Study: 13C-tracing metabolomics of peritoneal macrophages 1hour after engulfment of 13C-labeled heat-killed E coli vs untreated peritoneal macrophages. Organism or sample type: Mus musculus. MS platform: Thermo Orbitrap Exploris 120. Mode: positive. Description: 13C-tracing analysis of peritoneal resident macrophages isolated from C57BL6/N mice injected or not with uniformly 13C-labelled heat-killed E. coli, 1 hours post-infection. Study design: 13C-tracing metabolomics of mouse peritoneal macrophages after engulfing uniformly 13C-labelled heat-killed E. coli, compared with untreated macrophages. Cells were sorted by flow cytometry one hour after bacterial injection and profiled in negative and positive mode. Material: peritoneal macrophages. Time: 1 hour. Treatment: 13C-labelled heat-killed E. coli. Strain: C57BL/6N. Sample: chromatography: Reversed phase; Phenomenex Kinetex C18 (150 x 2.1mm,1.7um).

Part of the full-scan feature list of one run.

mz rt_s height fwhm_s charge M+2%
157.974 225 1.5e6 3 - -
288.889 225 1.5e6 2 - -
264.873 225 1.4e6 2 - -
118.029 225 1.4e6 2 - -
291.885 225 1.3e6 2 - -
407.824 225 1.3e6 2 - -
290.887 225 1.2e6 1 - -
169.977 225 1.2e6 4 - -
167.986 225 1.1e6 2 - -
120.026 225 1.1e6 3 - -
101.509 225 1.0e6 4 - -
284.897 225 1.0e6 2 - -
228.008 225 9.9e5 2 - -
91.006 225 9.9e5 1 - -
77.500 225 9.6e5 2 - -
145.954 225 9.4e5 2 - -
331.914 225 9.2e5 2 - -
117.960 225 9.0e5 1 - -
366.798 225 9.0e5 2 - -
420.265 225 8.7e5 3 - -
119.528 225 8.7e5 3 - -
386.732 225 8.6e5 3 - -
417.847 225 8.0e5 2 - -
430.748 225 7.6e5 4 2 -
493.231 225 7.4e5 2 - -
68.495 225 7.2e5 3 - -
354.136 225 7.0e5 3 - -
119.025 225 6.9e5 2 - -
197.001 225 6.5e5 3 - -
122.964 225 6.5e5 4 - -
357.823 225 6.4e5 2 - -
190.978 225 6.2e5 2 - -
300.921 225 6.1e5 1 - -
414.763 225 6.1e5 3 - -
100.932 225 5.9e5 2 - -
463.726 225 5.8e5 1 - -
336.803 225 5.7e5 1 - -
433.298 225 5.7e5 4 - -
245.866 225 5.7e5 2 - -
433.799 225 5.5e5 2 - -
130.977 225 5.4e5 2 - -
79.018 225 5.2e5 2 - -
488.226 225 4.8e5 4 - -
254.961 225 4.7e5 2 - -
313.929 225 4.5e5 6 - -
69.994 225 4.4e5 3 - -
503.754 225 4.3e5 2 - -
114.558 225 4.2e5 2 - -
345.931 225 3.8e5 3 - -
410.732 225 3.5e5 4 - -
100.011 225 1.5e6 2 - -
196.017 225 1.4e6 11 - -
119.029 225 1.3e6 2 - -
371.315 225 1.3e6 4 1 -
312.943 225 1.2e6 2 - -
158.986 225 1.1e6 5 - -
143.997 225 1.1e6 2 - -
163.491 225 1.1e6 2 - -
129.536 225 1.0e6 6 - -
407.257 225 9.8e5 2 - -
172.006 225 9.3e5 14 - -
108.518 225 9.1e5 2 - -
204.020 225 8.9e5 2 - -
174.999 225 8.9e5 2 - -
133.530 225 8.8e5 4 - -
91.009 225 8.4e5 3 - -
309.895 225 8.0e5 1 - -
160.970 225 7.6e5 2 - -
386.750 225 7.5e5 4 - -
325.923 225 7.3e5 2 - -
143.981 225 7.2e5 2 - -
161.995 225 7.2e5 2 - -
428.771 225 6.6e5 4 - -
224.989 225 6.0e5 6 - -
112.517 225 5.8e5 3 - -
404.827 225 5.4e5 2 - -
157.988 225 5.4e5 1 - -
392.732 225 5.3e5 4 2 -
483.770 225 5.1e5 2 - -
299.913 225 5.0e5 1 - -
432.764 225 4.7e5 2 - -
249.957 225 4.7e5 4 - -
129.979 225 4.7e5 7 - -
412.260 225 4.7e5 4 - -
206.018 225 4.5e5 3 - -
96.961 225 4.5e5 7 - -
168.976 225 4.5e5 2 - -
401.727 225 4.4e5 4 - -
413.756 225 4.3e5 3 - -
102.509 225 4.0e5 2 - -
70.013 225 3.8e5 4 - -
290.913 225 3.6e5 3 - -
423.242 225 3.3e5 2 - -
173.001 225 3.0e5 9 - -
417.740 225 3.0e5 2 - -
102.536 225 1.7e6 3 - -
185.997 225 1.0e6 2 - -
433.808 225 8.9e5 2 - -
424.242 225 7.2e5 4 - -
386.250 225 7.0e5 4 - -
